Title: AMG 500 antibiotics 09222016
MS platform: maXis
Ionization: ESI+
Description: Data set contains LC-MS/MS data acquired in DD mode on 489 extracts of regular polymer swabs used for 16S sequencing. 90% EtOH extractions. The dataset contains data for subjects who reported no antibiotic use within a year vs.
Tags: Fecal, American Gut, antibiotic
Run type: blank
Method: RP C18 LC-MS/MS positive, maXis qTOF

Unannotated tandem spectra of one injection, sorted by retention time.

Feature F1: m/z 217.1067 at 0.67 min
87.0465 (116)
89.9400 (103)
109.1011 (107)
155.0363 (81)
157.9644 (74)
181.0104 (39)
181.9230 (78)
217.1031 (999)

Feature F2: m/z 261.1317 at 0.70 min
93.0719 (500)
95.0843 (999)
99.9987 (560)
179.0008 (420)
182.9344 (619)
254.8649 (360)
254.9146 (920)
259.1179 (599)

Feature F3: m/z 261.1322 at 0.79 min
168.9262 (121)
261.1338 (999)

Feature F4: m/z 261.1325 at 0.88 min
123.1194 (102)
140.9488 (47)
141.0900 (63)
172.9488 (72)
173.9586 (91)
174.9799 (102)
193.0059 (85)
219.0514 (135)
221.7600 (58)
239.0179 (55)
259.0279 (118)
261.1328 (999)

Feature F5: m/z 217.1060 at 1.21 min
84.9618 (92)
149.0138 (97)
152.0253 (76)
172.9452 (62)
173.0813 (41)
175.9718 (141)
189.0201 (108)
192.9532 (68)
193.9817 (68)
217.1076 (999)

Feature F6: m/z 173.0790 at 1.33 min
87.0413 (185)
99.0065 (135)
102.9718 (73)
103.9591 (42)
130.9665 (66)
132.9313 (204)
142.9644 (85)
143.9966 (127)
149.9375 (320)
150.0159 (386)
150.9483 (116)
155.0782 (139)
170.1127 (177)
173.0807 (999)

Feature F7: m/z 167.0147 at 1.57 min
82.0476 (109)
84.9628 (999)
94.0278 (53)
102.9800 (155)
120.9797 (211)
124.9616 (117)
125.9909 (147)
137.9541 (94)
143.9946 (370)
144.9840 (271)
149.0435 (98)
150.0451 (132)
162.0070 (332)

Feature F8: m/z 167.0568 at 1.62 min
84.9611 (999)
102.9724 (149)
120.9887 (113)
143.0072 (108)
151.0210 (83)
162.0066 (116)

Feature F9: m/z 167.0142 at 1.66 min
84.9620 (999)
87.0471 (142)
102.9715 (176)
120.9734 (99)
133.0132 (87)
133.0827 (108)
143.9788 (142)

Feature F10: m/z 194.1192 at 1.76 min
82.0449 (144)
93.0717 (122)
107.0577 (234)
123.1196 (122)
130.9633 (149)
135.0468 (446)
151.9384 (162)
170.0259 (135)
177.0528 (85)
194.1168 (999)

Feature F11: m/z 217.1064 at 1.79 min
105.8689 (46)
145.1037 (117)
147.9971 (92)
151.9341 (109)
157.0872 (131)
162.9849 (95)
171.9209 (88)
177.1966 (88)
180.1502 (141)
186.9602 (113)
217.1046 (999)

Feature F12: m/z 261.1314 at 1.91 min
116.9134 (771)
155.0762 (714)
181.1580 (913)
181.9189 (999)
196.9763 (628)
200.9459 (485)
204.0408 (571)
232.9404 (856)
234.9460 (856)
236.8949 (999)
249.8839 (999)
259.1239 (485)

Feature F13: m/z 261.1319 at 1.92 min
108.0411 (69)
113.9641 (72)
128.0654 (72)
147.0028 (72)
169.9376 (46)
188.0219 (76)
226.8972 (69)
228.1151 (108)
236.9668 (58)
249.8098 (106)
261.1333 (999)

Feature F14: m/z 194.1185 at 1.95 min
89.0615 (160)
107.0521 (102)
135.0440 (693)
164.9508 (84)
171.9572 (53)
177.9473 (173)
194.1213 (999)

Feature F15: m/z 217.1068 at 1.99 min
100.9945 (41)
133.9197 (162)
134.9455 (153)
151.9289 (94)
153.9445 (123)
188.9268 (65)
188.9680 (100)
200.9797 (109)
215.0833 (100)
217.1046 (999)

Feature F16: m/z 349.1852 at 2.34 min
141.0002 (83)
155.0127 (70)
179.8278 (102)
196.9732 (131)
252.8782 (89)
286.1130 (64)
325.0646 (80)
327.1558 (51)
347.1749 (77)
347.3329 (118)
349.1859 (999)

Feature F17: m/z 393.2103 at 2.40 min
132.9598 (35)
139.0024 (41)
139.0408 (76)
149.0305 (182)
155.0192 (78)
166.9992 (49)
167.0231 (76)
172.0098 (72)
206.9223 (53)
227.1907 (65)
250.0929 (53)
251.1477 (45)
274.8303 (51)
307.1273 (84)
314.9266 (70)
323.1522 (51)
329.8460 (92)
330.9469 (29)
345.1705 (92)
347.1862 (207)
353.2182 (55)
358.2505 (43)
365.1946 (45)
367.2063 (47)
371.8298 (76)
391.6948 (49)
393.2153 (999)

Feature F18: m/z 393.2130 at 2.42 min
120.9189 (70)
155.0137 (84)
159.9682 (92)
165.0013 (90)
170.0082 (56)
184.9928 (87)
186.0435 (67)
216.8638 (56)
224.0522 (48)
227.2072 (204)
258.8577 (137)
277.9152 (70)
299.0750 (185)
304.8948 (118)
327.1732 (126)
330.9008 (84)
337.2024 (31)
347.1782 (344)
348.2018 (168)
370.8522 (48)
375.0786 (53)
391.1556 (73)
393.2127 (999)

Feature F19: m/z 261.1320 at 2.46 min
113.0585 (118)
164.9219 (47)
174.8777 (70)
176.0671 (32)
183.0005 (63)
200.0639 (72)
203.9562 (106)
204.8862 (88)
213.0550 (47)
236.9563 (47)
237.9731 (84)
254.9585 (93)
259.1257 (43)
261.1320 (999)

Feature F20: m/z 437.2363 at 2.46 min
115.0553 (59)
115.9626 (72)
119.0871 (52)
154.9118 (53)
183.9946 (43)
251.0781 (43)
256.8869 (28)
266.2567 (62)
267.0512 (53)
280.8792 (91)
323.9110 (65)
325.1310 (36)
329.9934 (83)
331.1797 (45)
335.1980 (84)
337.1764 (38)
356.8241 (69)
370.2271 (19)
372.3297 (43)
378.8643 (40)
382.9146 (43)
391.1158 (22)
392.8072 (45)
416.2381 (64)
416.8102 (57)
435.1721 (34)
437.2389 (999)

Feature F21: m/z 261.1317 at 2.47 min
187.0136 (37)
198.1885 (40)
200.1957 (28)
201.0730 (51)
205.9966 (41)
216.0146 (40)
237.9409 (65)
238.1581 (31)
259.1158 (85)
261.1320 (999)

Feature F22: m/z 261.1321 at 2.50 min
96.0865 (65)
102.0537 (72)
106.0400 (91)
198.9352 (96)
207.1366 (101)
207.2439 (52)
214.9342 (186)
225.0621 (83)
256.8835 (67)
259.1250 (78)
259.1514 (80)
261.1320 (999)

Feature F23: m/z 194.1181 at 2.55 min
98.9761 (121)
107.0479 (86)
135.0426 (312)
172.9827 (108)
188.9209 (45)
194.1196 (999)

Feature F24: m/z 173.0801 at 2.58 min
97.0100 (161)
122.0183 (178)
148.9769 (226)
150.0153 (326)
153.9600 (165)
173.0813 (999)

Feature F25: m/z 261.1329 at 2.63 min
134.0709 (928)
143.0700 (761)
167.0954 (999)
184.9298 (738)
227.0127 (428)

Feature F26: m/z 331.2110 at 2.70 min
98.9899 (75)
132.9748 (99)
143.0938 (35)
149.1368 (114)
179.0141 (59)
200.9783 (53)
227.9978 (77)
246.9276 (48)
255.0542 (81)
255.9616 (101)
314.2198 (68)
329.1978 (79)
329.2856 (37)
331.2108 (999)

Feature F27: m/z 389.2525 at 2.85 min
101.0553 (83)
120.0907 (71)
123.1155 (48)
129.0467 (35)
129.0679 (63)
149.0226 (110)
163.1457 (44)
177.9302 (56)
185.0525 (56)
245.1098 (69)
248.2440 (50)
289.1447 (42)
369.3540 (50)
386.1096 (44)
387.2340 (284)
389.2532 (999)

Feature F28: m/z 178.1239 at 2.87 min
91.0569 (192)
118.9055 (100)
119.0503 (201)
130.0693 (192)
152.0003 (226)
153.9627 (167)
165.0211 (167)
178.1249 (999)

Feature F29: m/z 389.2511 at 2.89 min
133.0879 (380)
147.0704 (478)
147.1162 (506)
163.1064 (506)
182.0802 (619)
182.9896 (394)
192.0121 (422)
216.9734 (324)
221.0099 (478)
225.0468 (338)
227.0168 (352)
231.1052 (521)
233.0163 (464)
256.9680 (521)
283.2654 (521)
303.8036 (324)
304.9260 (591)
310.9124 (366)
310.9970 (366)
329.1367 (366)
353.2055 (450)
368.8841 (394)
369.3198 (619)
369.3515 (352)
371.1894 (366)
387.2333 (999)

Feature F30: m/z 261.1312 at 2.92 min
84.0117 (69)
97.1040 (64)
101.0949 (64)
161.0998 (57)
162.0378 (54)
183.1664 (76)
229.1510 (49)
249.8887 (59)
259.1196 (76)
261.1336 (999)

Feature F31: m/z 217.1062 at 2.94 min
97.9929 (48)
120.9674 (123)
151.9433 (61)
163.1014 (89)
193.0384 (106)
195.9406 (106)
217.1063 (999)

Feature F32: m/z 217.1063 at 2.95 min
80.9495 (84)
116.0717 (113)
151.9367 (222)
170.9716 (87)
198.1874 (84)
205.9820 (92)
217.1032 (999)

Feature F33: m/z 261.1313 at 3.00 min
82.9463 (124)
140.0109 (96)
155.1095 (38)
259.1210 (121)
261.1316 (999)

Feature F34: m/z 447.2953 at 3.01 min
100.1192 (43)
118.0731 (43)
121.0960 (69)
149.0183 (38)
198.1501 (37)
223.0080 (37)
224.0713 (32)
239.0976 (34)
283.2563 (37)
331.6759 (63)
341.8740 (47)
359.2601 (53)
375.2586 (41)
386.7028 (37)
388.8351 (22)
411.0373 (39)
414.2626 (55)
421.8586 (36)
428.3282 (37)
435.7210 (36)
441.8218 (42)
445.0132 (14)
445.2737 (128)
445.3327 (51)
447.2956 (999)

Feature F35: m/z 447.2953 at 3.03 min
121.0326 (62)
128.0613 (33)
149.0266 (56)
152.9720 (52)
158.9683 (51)
165.1688 (52)
169.0084 (57)
209.1002 (39)
211.8692 (70)
283.1733 (28)
284.2162 (52)
297.0667 (31)
299.0784 (46)
301.1493 (43)
325.2084 (33)
329.0603 (61)
359.0327 (56)
401.8515 (49)
403.2391 (59)
418.8192 (44)
440.1876 (33)
444.9096 (49)
445.2405 (67)
445.2776 (313)
447.2949 (999)

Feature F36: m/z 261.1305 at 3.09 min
102.0218 (91)
113.0607 (51)
156.1520 (54)
163.1527 (51)
175.0637 (65)
190.9646 (65)
201.0566 (49)
242.0016 (75)
244.1247 (103)
259.1179 (42)
261.1327 (999)

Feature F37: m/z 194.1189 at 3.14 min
89.0589 (120)
136.0519 (142)
145.9633 (151)
148.0698 (151)
170.0633 (53)
182.0390 (213)
194.1193 (999)

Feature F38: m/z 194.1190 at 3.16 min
107.0473 (95)
133.0621 (88)
135.0438 (287)
136.0503 (55)
154.9654 (104)
194.1198 (999)

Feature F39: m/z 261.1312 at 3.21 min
79.0565 (79)
116.9850 (72)
136.9272 (82)
225.8874 (77)
259.1147 (79)
261.1318 (999)

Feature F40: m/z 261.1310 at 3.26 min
139.0746 (71)
142.9811 (48)
144.0143 (46)
145.1022 (41)
149.9640 (50)
171.0102 (54)
256.0257 (39)
261.1322 (999)

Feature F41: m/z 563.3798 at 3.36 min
133.9720 (53)
146.0609 (57)
177.0166 (55)
185.0910 (67)
202.0192 (78)
205.0366 (37)
237.0238 (86)
238.8756 (72)
246.8982 (41)
250.9153 (65)
256.0628 (47)
309.0304 (37)
374.8617 (53)
400.8525 (39)
415.3228 (47)
424.1870 (57)
481.0436 (71)
487.3286 (69)
493.1843 (39)
497.1192 (67)
507.7769 (55)
509.1116 (43)
521.8947 (45)
526.8719 (29)
552.2687 (24)
561.3607 (129)
563.3785 (999)

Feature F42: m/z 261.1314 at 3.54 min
137.0613 (84)
208.9305 (118)
218.8114 (65)
254.9638 (101)
259.1093 (59)
261.1321 (999)

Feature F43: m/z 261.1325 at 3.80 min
84.0925 (70)
171.1408 (68)
177.1351 (75)
181.0712 (56)
205.9136 (75)
229.1452 (73)
243.1598 (65)
246.8745 (60)
251.9082 (51)
259.1139 (80)
261.1332 (999)

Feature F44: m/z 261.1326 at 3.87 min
147.0589 (31)
151.1243 (41)
198.1906 (103)
203.1964 (47)
255.9403 (45)
256.8973 (35)
259.1134 (66)
259.1641 (90)
261.1300 (999)

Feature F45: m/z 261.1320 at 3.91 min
81.0731 (58)
130.0901 (72)
177.1114 (56)
228.8947 (46)
229.1597 (35)
235.8702 (37)
239.8827 (52)
244.1742 (93)
261.1301 (999)

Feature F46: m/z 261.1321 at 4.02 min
131.9793 (51)
200.8680 (61)
210.8821 (51)
213.9800 (110)
226.8913 (55)
236.8933 (95)
261.1343 (999)

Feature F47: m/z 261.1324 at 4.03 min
121.1059 (95)
122.0865 (83)
176.0675 (50)
195.0174 (76)
198.1133 (102)
212.0484 (50)
217.0922 (62)
237.2067 (119)
254.8868 (50)
259.1256 (50)
259.1868 (88)
261.1325 (999)

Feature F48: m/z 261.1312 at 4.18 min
149.1064 (34)
191.9106 (73)
200.1656 (47)
220.8758 (45)
223.0296 (54)
236.8867 (73)
243.2537 (75)
259.1152 (65)
261.1332 (999)

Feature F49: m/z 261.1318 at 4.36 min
171.0500 (93)
225.1554 (55)
236.8925 (96)
241.2794 (179)
243.9009 (127)
251.9140 (110)
254.8951 (96)
261.1338 (999)

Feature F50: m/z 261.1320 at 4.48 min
97.0643 (61)
117.9975 (81)
120.9253 (83)
156.8903 (69)
188.0650 (135)
253.9078 (73)
258.9893 (27)
259.1206 (59)
261.1329 (999)

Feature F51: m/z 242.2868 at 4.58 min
81.0709 (82)
196.8977 (33)
214.1169 (51)
224.2124 (61)
240.1305 (47)
242.2855 (999)
